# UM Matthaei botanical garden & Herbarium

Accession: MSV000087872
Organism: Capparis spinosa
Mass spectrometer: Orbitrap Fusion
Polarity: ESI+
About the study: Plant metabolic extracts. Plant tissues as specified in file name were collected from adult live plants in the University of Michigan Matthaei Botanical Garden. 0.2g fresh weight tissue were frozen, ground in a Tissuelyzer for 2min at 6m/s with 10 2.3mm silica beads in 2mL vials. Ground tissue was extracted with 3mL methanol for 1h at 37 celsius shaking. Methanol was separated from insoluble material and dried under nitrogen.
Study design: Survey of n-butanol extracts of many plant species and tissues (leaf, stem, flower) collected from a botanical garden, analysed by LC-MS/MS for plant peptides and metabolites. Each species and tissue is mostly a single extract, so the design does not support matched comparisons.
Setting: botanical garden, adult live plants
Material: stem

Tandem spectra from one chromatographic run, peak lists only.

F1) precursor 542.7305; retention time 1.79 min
mz,intensity
290.847,21
206.886,100
122.924,72

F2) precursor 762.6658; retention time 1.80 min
mz,intensity
442.794,4
426.821,6
358.835,10
342.859,3
290.847,89
274.873,96
258.899,4
206.886,100
190.912,25
122.925,76

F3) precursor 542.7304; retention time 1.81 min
mz,intensity
290.847,23
206.885,100
122.924,73

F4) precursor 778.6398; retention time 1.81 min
mz,intensity
442.796,5
358.834,8
290.847,86
274.872,33
206.885,100
190.912,8
122.924,48

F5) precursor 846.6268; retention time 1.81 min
mz,intensity
745.731,4
442.795,11
426.820,10
358.834,16
290.846,100
274.873,91
258.901,5
206.885,99
190.911,16
122.924,52

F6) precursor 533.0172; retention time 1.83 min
mz,intensity
378.982,3
363.048,3
363.007,32
210.971,5
208.972,100
194.997,5
192.998,92
191.041,9

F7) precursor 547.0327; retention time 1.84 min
mz,intensity
377.024,41
363.006,28
349.735,6
222.988,37
222.027,10
208.972,100
207.014,32
204.978,7
192.998,63
168.811,6

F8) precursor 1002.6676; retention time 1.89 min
mz,intensity
430.290,12
287.196,100
144.102,14

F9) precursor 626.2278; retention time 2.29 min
mz,intensity
427.363,7
337.163,7
337.124,14
278.831,5
272.747,7
228.743,5
221.897,6
146.060,100
132.102,10

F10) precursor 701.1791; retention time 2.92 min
mz,intensity
362.084,100
200.032,11
185.042,16

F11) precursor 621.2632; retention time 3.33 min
mz,intensity
621.261,48
459.210,20
360.825,5
205.097,54
192.946,4
188.070,100
152.870,4
121.095,4
90.109,4
53.918,4

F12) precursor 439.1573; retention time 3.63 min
mz,intensity
439.157,100
348.202,4
293.203,4
292.202,4
276.138,4
205.105,9
204.101,10
155.124,4
147.044,6
72.924,3
